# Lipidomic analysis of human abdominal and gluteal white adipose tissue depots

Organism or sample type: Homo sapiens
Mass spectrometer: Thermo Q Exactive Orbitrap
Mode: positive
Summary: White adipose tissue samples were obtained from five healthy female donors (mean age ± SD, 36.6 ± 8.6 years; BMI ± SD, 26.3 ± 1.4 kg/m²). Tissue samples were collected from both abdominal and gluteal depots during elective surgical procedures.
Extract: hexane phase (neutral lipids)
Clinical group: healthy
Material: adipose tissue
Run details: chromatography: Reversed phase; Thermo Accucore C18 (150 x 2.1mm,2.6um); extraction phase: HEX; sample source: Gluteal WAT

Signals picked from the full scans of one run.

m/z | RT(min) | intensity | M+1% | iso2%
867.743 | 26.66 | 7.7e4 | - | -
969.885 | 26.71 | 1.9e5 | 76 | -
363.172 | 26.71 | 1.1e5 | - | -
271.190 | 26.71 | 8.0e4 | - | -
964.929 | 26.75 | 5.1e5 | 65 | 25
855.831 | 26.75 | 5.0e5 | 62 | -
1004.960 | 26.75 | 3.3e5 | 86 | -
948.934 | 26.80 | 2.8e5 | 63 | -
953.889 | 26.80 | 1.6e5 | - | -
1151.107 | 26.80 | 1.5e5 | - | -
363.311 | 26.80 | 8.8e4 | - | -
258.137 | 26.80 | 8.4e4 | - | -
1044.992 | 26.84 | 7.2e5 | 77 | 27
1049.948 | 26.84 | 2.6e5 | - | -
359.860 | 26.84 | 1.2e5 | - | -
868.851 | 26.84 | 9.6e4 | - | -
351.253 | 26.84 | 8.4e4 | - | -
699.257 | 26.88 | 2.4e5 | - | -
363.254 | 26.88 | 1.8e5 | - | -
933.794 | 26.88 | 8.5e4 | - | -
624.238 | 26.93 | 4.1e5 | - | -
257.191 | 26.93 | 1.7e5 | - | -
885.785 | 26.93 | 1.0e5 | - | -
687.203 | 26.93 | 8.6e4 | - | -
464.375 | 26.93 | 8.1e4 | - | -
565.568 | 26.97 | 2.0e5 | 41 | -
612.184 | 26.97 | 1.3e5 | - | -
619.353 | 26.97 | 1.0e5 | - | -
518.371 | 26.97 | 1.0e5 | - | -
325.293 | 27.02 | 2.5e5 | - | -
553.461 | 27.02 | 1.1e5 | - | -
497.426 | 27.02 | 9.1e4 | - | -
476.330 | 27.02 | 8.6e4 | - | -
415.107 | 27.02 | 8.5e4 | - | -
1018.976 | 27.06 | 8.7e5 | 72 | 32
549.509 | 27.06 | 3.3e5 | - | -
1023.931 | 27.06 | 3.1e5 | 69 | -
878.737 | 27.06 | 2.3e5 | - | -
388.343 | 27.06 | 1.9e5 | - | -
314.278 | 27.06 | 1.3e5 | - | -
648.464 | 27.06 | 1.2e5 | - | -
767.661 | 27.06 | 1.0e5 | - | -
935.807 | 27.06 | 9.4e4 | - | -
698.594 | 27.06 | 8.1e4 | - | -
294.215 | 27.06 | 7.7e4 | - | -
319.226 | 27.06 | 7.6e4 | - | -
664.459 | 27.11 | 3.8e5 | 27 | -
698.257 | 27.11 | 3.6e5 | - | -
700.256 | 27.11 | 1.7e5 | - | -
865.770 | 27.11 | 9.9e4 | - | -
927.822 | 27.11 | 8.7e4 | - | -
712.609 | 27.11 | 8.3e4 | - | -
389.269 | 27.11 | 7.8e4 | - | -
403.234 | 27.15 | 2.9e5 | - | -
332.840 | 27.15 | 9.1e4 | - | -
371.316 | 27.20 | 1.2e6 | - | -
419.317 | 27.20 | 7.9e5 | - | -
905.760 | 27.20 | 6.5e5 | - | -
419.248 | 27.20 | 3.6e5 | - | -
647.460 | 27.20 | 2.5e5 | - | -
277.129 | 27.20 | 2.2e5 | - | -
370.129 | 27.20 | 2.2e5 | - | -
903.748 | 27.20 | 2.1e5 | - | -
259.191 | 27.20 | 1.8e5 | - | -
448.351 | 27.20 | 1.1e5 | - | -
808.741 | 27.20 | 1.0e5 | - | -
845.745 | 27.20 | 1.0e5 | - | -
773.276 | 27.20 | 9.8e4 | - | -
886.791 | 27.20 | 8.9e4 | - | -
548.505 | 27.24 | 8.9e5 | - | -
251.047 | 27.24 | 8.4e5 | 14 | -
853.727 | 27.24 | 7.6e5 | 55 | -
433.332 | 27.24 | 1.8e5 | - | -
858.760 | 27.24 | 8.4e4 | - | -
281.843 | 27.24 | 8.3e4 | - | -
651.868 | 27.24 | 7.5e4 | - | -
992.960 | 27.28 | 1.6e5 | 70 | -
839.836 | 27.28 | 1.4e5 | - | -
256.821 | 27.28 | 9.0e4 | - | -
793.713 | 27.28 | 9.0e4 | - | -
341.233 | 27.28 | 7.4e4 | - | -
663.455 | 27.33 | 7.8e5 | - | -
411.173 | 27.33 | 1.8e5 | - | -
826.700 | 27.33 | 1.3e5 | - | -
276.879 | 27.33 | 8.4e4 | - | -
369.126 | 27.37 | 9.2e5 | - | -
1073.023 | 27.37 | 2.9e5 | - | -
759.224 | 27.37 | 1.8e5 | - | -
459.303 | 27.37 | 1.2e5 | - | -
328.358 | 27.37 | 1.1e5 | - | -
257.100 | 27.37 | 1.0e5 | - | -
341.094 | 27.37 | 9.7e4 | - | -
871.760 | 27.37 | 9.5e4 | - | -
497.832 | 27.37 | 8.3e4 | - | -
931.778 | 27.37 | 8.2e4 | - | -
475.311 | 27.42 | 1.0e5 | - | -
264.853 | 27.46 | 8.2e4 | - | -
476.360 | 27.46 | 8.1e4 | - | -
1047.007 | 27.51 | 1.9e5 | 74 | -
536.167 | 27.51 | 1.7e5 | - | -
253.180 | 27.51 | 1.5e5 | - | -
274.882 | 27.51 | 1.4e5 | - | -
291.872 | 27.51 | 1.0e5 | - | -
454.294 | 27.51 | 9.0e4 | - | -
392.796 | 27.51 | 8.9e4 | - | -
832.242 | 27.51 | 8.1e4 | - | -
933.868 | 27.51 | 7.5e4 | - | -
422.327 | 27.55 | 1.8e5 | - | -
486.380 | 27.60 | 9.3e4 | - | -
357.301 | 27.60 | 7.9e4 | - | -
252.998 | 27.64 | 2.3e5 | - | -
356.289 | 27.64 | 9.1e4 | - | -
272.259 | 27.68 | 6.9e5 | - | -
425.366 | 27.68 | 1.3e5 | - | -
282.280 | 27.68 | 9.8e4 | - | -
740.640 | 27.68 | 7.8e4 | - | -
637.307 | 27.73 | 2.2e5 | - | -
531.410 | 27.73 | 1.0e5 | - | -
263.165 | 27.73 | 9.1e4 | - | -
271.190 | 27.73 | 8.4e4 | - | -
476.330 | 27.73 | 7.7e4 | - | -
284.962 | 27.77 | 3.4e5 | - | -
286.959 | 27.77 | 3.4e5 | - | -
851.713 | 27.77 | 3.2e5 | - | -
372.320 | 27.77 | 2.7e5 | - | -
275.259 | 27.77 | 1.9e5 | - | -
427.848 | 27.77 | 1.8e5 | - | -
550.219 | 27.77 | 9.3e4 | - | -
640.462 | 27.77 | 8.4e4 | - | -
674.776 | 27.77 | 8.0e4 | - | -
283.840 | 27.77 | 7.9e4 | - | -
432.282 | 27.77 | 7.4e4 | - | -
389.269 | 27.77 | 7.3e4 | - | -
418.244 | 27.82 | 1.4e6 | - | -
420.320 | 27.82 | 2.3e5 | - | -
611.186 | 27.82 | 2.1e5 | - | -
265.217 | 27.82 | 2.0e5 | - | -
647.385 | 27.82 | 1.4e5 | - | -
301.901 | 27.82 | 1.2e5 | - | -
655.337 | 27.82 | 1.1e5 | - | -
333.301 | 27.82 | 1.0e5 | - | -
325.238 | 27.82 | 9.0e4 | - | -
337.217 | 27.82 | 8.7e4 | - | -
315.254 | 27.86 | 1.4e5 | - | -
388.255 | 27.86 | 9.4e4 | - | -
266.850 | 27.86 | 8.1e4 | - | -
447.348 | 27.91 | 3.4e5 | - | -
402.825 | 27.91 | 1.9e5 | - | -
592.543 | 27.91 | 1.3e5 | - | -
702.538 | 27.91 | 1.0e5 | - | -
792.673 | 27.91 | 9.0e4 | - | -
447.279 | 27.95 | 4.6e5 | - | -
376.270 | 27.95 | 1.7e5 | - | -
336.311 | 27.95 | 1.3e5 | - | -
442.371 | 27.95 | 1.1e5 | - | -
614.568 | 27.99 | 9.7e4 | - | -
334.838 | 27.99 | 9.4e4 | - | -
656.584 | 27.99 | 8.2e4 | - | -
628.500 | 28.04 | 1.4e5 | - | -
845.745 | 28.04 | 7.3e4 | - | -
284.295 | 28.08 | 4.5e5 | - | -
684.205 | 28.08 | 3.5e5 | - | -
654.333 | 28.08 | 2.6e5 | - | -
429.844 | 28.08 | 1.1e5 | - | -
450.359 | 28.08 | 9.5e4 | - | -
541.452 | 28.08 | 8.2e4 | - | -
341.233 | 28.08 | 7.6e4 | - | -
694.834 | 28.08 | 7.5e4 | - | -
646.381 | 28.13 | 4.0e5 | - | -
640.463 | 28.13 | 7.9e4 | - | -
701.256 | 28.13 | 7.6e4 | - | -
604.539 | 28.22 | 1.0e5 | - | -
869.700 | 28.22 | 8.6e4 | - | -
285.299 | 28.26 | 9.7e4 | - | -
371.102 | 28.30 | 9.0e4 | - | -
341.094 | 28.35 | 8.5e4 | - | -
273.186 | 28.39 | 2.9e5 | - | -
289.274 | 28.39 | 1.4e5 | - | -
866.778 | 28.39 | 1.1e5 | - | -
896.722 | 28.39 | 8.8e4 | - | -
358.201 | 28.39 | 8.1e4 | - | -
283.264 | 28.44 | 2.7e5 | - | -
330.009 | 28.48 | 1.9e5 | - | -
486.380 | 28.52 | 1.0e5 | - | -
294.215 | 28.52 | 9.7e4 | - | -
528.427 | 28.52 | 8.9e4 | - | -
935.807 | 28.52 | 8.2e4 | - | -
251.186 | 28.61 | 9.5e5 | - | -
280.163 | 28.61 | 3.1e5 | - | -
916.797 | 28.61 | 1.1e5 | - | -
371.327 | 28.61 | 8.6e4 | - | -
541.452 | 28.61 | 8.0e4 | - | -
452.323 | 28.66 | 8.1e5 | - | -
468.391 | 28.66 | 4.1e5 | - | -
895.716 | 28.66 | 1.7e5 | - | -
626.237 | 28.66 | 1.6e5 | - | -
549.415 | 28.66 | 1.6e5 | - | -
495.835 | 28.66 | 1.5e5 | - | -
696.579 | 28.66 | 1.1e5 | - | -
478.180 | 28.66 | 9.9e4 | - | -
